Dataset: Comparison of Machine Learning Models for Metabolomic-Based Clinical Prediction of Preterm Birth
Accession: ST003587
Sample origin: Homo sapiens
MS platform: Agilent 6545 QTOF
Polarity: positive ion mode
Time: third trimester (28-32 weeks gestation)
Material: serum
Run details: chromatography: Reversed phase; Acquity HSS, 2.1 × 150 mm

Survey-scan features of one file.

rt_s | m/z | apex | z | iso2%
478 | 150.513 | 8.9e2 | - | -
479 | 425.260 | 1.6e3 | - | -
479 | 162.038 | 1.1e3 | - | -
479 | 292.188 | 8.0e2 | - | -
479 | 385.220 | 3.2e3 | 1 | -
479 | 469.788 | 1.0e3 | 2 | -
479 | 379.207 | 8.0e2 | - | -
479 | 247.177 | 6.6e2 | - | -
480 | 367.210 | 2.2e3 | 1 | -
480 | 212.088 | 1.3e3 | - | -
480 | 250.060 | 9.8e2 | - | -
480 | 225.195 | 1.2e3 | - | -
480 | 172.169 | 3.4e3 | 1 | -
480 | 286.273 | 2.1e3 | 1 | -
481 | 405.186 | 9.5e2 | - | -
481 | 249.205 | 6.4e2 | - | -
481 | 439.228 | 6.3e2 | - | -
481 | 294.202 | 1.2e3 | - | -
482 | 205.119 | 1.2e3 | - | -
482 | 273.145 | 1.0e3 | - | -
482 | 251.161 | 9.4e2 | - | -
484 | 247.130 | 1.9e3 | - | -
484 | 225.148 | 8.6e2 | - | -
484 | 505.296 | 7.4e2 | - | -
485 | 249.145 | 2.2e3 | 1 | -
485 | 309.166 | 1.0e3 | - | -
485 | 261.109 | 7.2e2 | - | -
486 | 287.064 | 1.7e3 | - | -
486 | 332.182 | 1.7e3 | - | -
486 | 393.187 | 1.1e3 | - | -
486 | 223.130 | 8.3e2 | - | -
486 | 289.140 | 3.4e3 | 1 | -
486 | 209.153 | 1.3e3 | - | -
486 | 353.192 | 1.6e3 | 1 | -
486 | 426.319 | 7.6e2 | - | -
487 | 307.186 | 2.3e3 | 1 | -
487 | 391.208 | 1.7e3 | - | -
487 | 244.637 | 1.5e3 | 2 | -
487 | 311.181 | 9.9e2 | - | -
487 | 373.272 | 4.8e3 | 1 | -
487 | 355.262 | 3.6e3 | 1 | -
487 | 431.275 | 2.8e3 | 1 | -
487 | 224.125 | 9.7e2 | - | -
487 | 232.601 | 7.9e2 | - | -
487 | 385.220 | 2.7e3 | 1 | -
487 | 178.123 | 1.9e3 | - | -
487 | 402.247 | 1.3e3 | - | -
487 | 461.270 | 1.1e3 | - | -
487 | 403.254 | 8.6e2 | - | -
487 | 199.169 | 6.3e2 | - | -
488 | 367.209 | 2.2e3 | 1 | -
488 | 212.088 | 2.1e3 | 2 | -
488 | 281.135 | 1.1e3 | - | -
488 | 425.213 | 2.0e3 | 1 | -
488 | 330.166 | 1.3e3 | - | -
488 | 435.234 | 9.0e2 | - | -
488 | 417.244 | 1.3e3 | - | -
489 | 265.104 | 2.9e3 | 1 | -
489 | 347.218 | 8.6e2 | - | -
490 | 271.129 | 8.3e2 | - | -
490 | 267.120 | 7.1e2 | - | -
490 | 286.273 | 2.6e3 | 1 | -
490 | 233.114 | 1.9e3 | - | -
490 | 61.007 | 8.7e2 | - | -
490 | 325.161 | 7.7e2 | - | -
490 | 652.398 | 6.4e2 | - | -
491 | 369.223 | 4.9e3 | 1 | -
491 | 630.385 | 8.7e2 | - | -
491 | 337.161 | 8.2e2 | - | -
491 | 299.181 | 3.5e3 | 1 | -
492 | 373.218 | 1.2e3 | - | -
492 | 140.068 | 9.6e2 | - | -
492 | 230.112 | 7.4e2 | - | -
492 | 224.095 | 6.6e2 | - | -
492 | 302.304 | 1.6e3 | 1 | -
492 | 353.156 | 7.5e2 | - | -
492 | 608.874 | 7.5e2 | - | -
492 | 237.146 | 6.1e2 | - | -
493 | 472.301 | 4.8e3 | 1 | -
493 | 450.319 | 2.0e3 | 1 | -
493 | 414.298 | 1.8e3 | 1 | -
493 | 379.207 | 1.5e3 | - | -
493 | 401.249 | 7.1e2 | - | -
493 | 357.223 | 6.8e2 | - | -
493 | 383.173 | 6.1e2 | - | -
493 | 432.309 | 1.5e3 | 1 | -
493 | 179.143 | 1.2e3 | - | -
493 | 219.135 | 1.1e3 | - | -
493 | 265.146 | 1.0e3 | - | -
493 | 285.064 | 1.0e3 | - | -
493 | 307.150 | 9.2e2 | - | -
493 | 257.070 | 8.4e2 | - | -
493 | 439.192 | 9.0e2 | - | -
494 | 630.887 | 6.4e2 | - | -
494 | 586.359 | 1.3e3 | - | -
494 | 421.181 | 6.1e2 | - | -
494 | 299.145 | 4.1e3 | 1 | -
494 | 240.120 | 1.2e3 | - | -
494 | 265.176 | 1.1e3 | - | -
494 | 96.960 | 7.0e2 | - | -
495 | 233.151 | 3.0e3 | 1 | -
495 | 309.130 | 2.2e3 | 1 | -
495 | 255.098 | 9.8e2 | - | -
495 | 253.140 | 1.7e3 | - | -
495 | 608.372 | 1.1e3 | 1 | -
495 | 275.123 | 9.2e2 | - | -
495 | 155.570 | 7.4e2 | - | -
495 | 586.861 | 7.3e2 | - | -
495 | 396.239 | 1.0e3 | - | -
495 | 176.142 | 9.6e2 | - | -
495 | 213.148 | 9.1e2 | - | -
495 | 343.206 | 7.8e2 | - | -
495 | 418.252 | 7.6e2 | - | -
495 | 248.162 | 6.1e2 | - | -
496 | 564.346 | 1.5e3 | 2 | -
496 | 387.178 | 1.9e3 | 1 | -
496 | 404.205 | 1.3e3 | - | -
496 | 425.134 | 1.1e3 | - | -
496 | 316.187 | 1.0e3 | - | -
496 | 189.090 | 9.9e2 | - | -
497 | 542.333 | 1.6e3 | 2 | -
497 | 359.181 | 8.9e2 | - | -
497 | 357.277 | 7.1e2 | - | -
497 | 207.135 | 1.7e3 | - | -
497 | 291.205 | 7.7e2 | - | -
498 | 349.161 | 1.0e3 | - | -
498 | 439.228 | 6.5e2 | - | -
498 | 303.215 | 1.9e3 | - | -
498 | 520.320 | 1.5e3 | - | -
498 | 262.177 | 1.3e3 | - | -
498 | 335.182 | 3.1e3 | 1 | -
498 | 285.205 | 2.5e3 | 1 | -
498 | 259.130 | 1.8e3 | - | -
498 | 191.598 | 1.1e3 | - | -
498 | 295.151 | 9.8e2 | - | -
498 | 347.180 | 7.7e2 | - | -
499 | 171.085 | 6.4e2 | - | -
499 | 293.171 | 9.9e2 | - | -
500 | 374.226 | 1.1e3 | 2 | -
500 | 681.436 | 1.1e3 | - | -
500 | 379.171 | 6.2e2 | - | -
500 | 198.185 | 4.4e3 | 1 | -
500 | 520.822 | 9.2e2 | 2 | -
500 | 498.809 | 8.5e2 | - | -
500 | 126.075 | 6.7e2 | - | -
501 | 307.114 | 1.0e3 | - | -
501 | 476.796 | 6.8e2 | - | -
502 | 393.187 | 1.7e3 | - | -
502 | 498.307 | 1.5e3 | 1 | -
502 | 279.192 | 1.0e3 | - | -
502 | 235.130 | 6.9e2 | - | -
503 | 637.411 | 1.9e3 | 1 | -
503 | 281.172 | 1.1e3 | - | -
503 | 476.185 | 1.0e3 | - | -
503 | 255.156 | 1.5e3 | - | -
503 | 224.603 | 1.4e3 | 2 | -
503 | 453.180 | 7.1e2 | - | -
503 | 221.116 | 6.8e2 | - | -
503 | 204.090 | 5.0e3 | 2 | -
503 | 333.166 | 2.8e3 | 1 | -
503 | 476.294 | 1.4e3 | - | -
503 | 208.065 | 9.3e2 | - | -
503 | 452.187 | 6.5e2 | - | -
504 | 386.252 | 3.8e3 | 1 | -
504 | 251.162 | 1.0e3 | - | -
504 | 341.120 | 6.6e2 | - | -
504 | 449.213 | 6.3e2 | - | -
504 | 593.385 | 3.0e3 | 1 | -
504 | 450.319 | 2.6e3 | 1 | -
504 | 472.301 | 2.4e3 | 1 | -
504 | 432.309 | 6.6e2 | - | -
505 | 275.161 | 1.7e3 | - | -
505 | 414.298 | 1.1e3 | 1 | -
505 | 526.263 | 9.4e2 | - | -
505 | 114.502 | 1.1e3 | - | -
505 | 274.095 | 9.2e2 | - | -
505 | 315.134 | 7.8e2 | 2 | -
505 | 307.048 | 2.9e3 | 1 | -
505 | 269.171 | 2.7e3 | 1 | -
505 | 294.608 | 2.3e3 | 2 | -
505 | 242.069 | 1.7e3 | 2 | -
505 | 172.052 | 1.2e3 | - | -
505 | 93.989 | 1.1e3 | - | -
505 | 324.037 | 1.1e3 | - | -
505 | 553.200 | 1.0e3 | - | -
505 | 385.140 | 8.5e2 | 2 | -
505 | 121.028 | 8.1e2 | - | -
505 | 181.038 | 6.9e2 | - | -
506 | 549.359 | 5.0e3 | 1 | -
506 | 467.166 | 4.9e3 | 1 | -
506 | 299.182 | 2.8e3 | 1 | -
506 | 454.281 | 1.1e3 | 2 | -
506 | 360.177 | 6.4e2 | - | -
506 | 340.022 | 6.1e2 | - | -
506 | 137.523 | 1.5e3 | - | -
507 | 379.208 | 2.4e3 | 1 | -
507 | 209.117 | 8.3e2 | - | -
507 | 251.127 | 1.4e3 | - | -
508 | 301.176 | 6.0e2 | - | -
508 | 316.320 | 1.3e3 | 1 | -
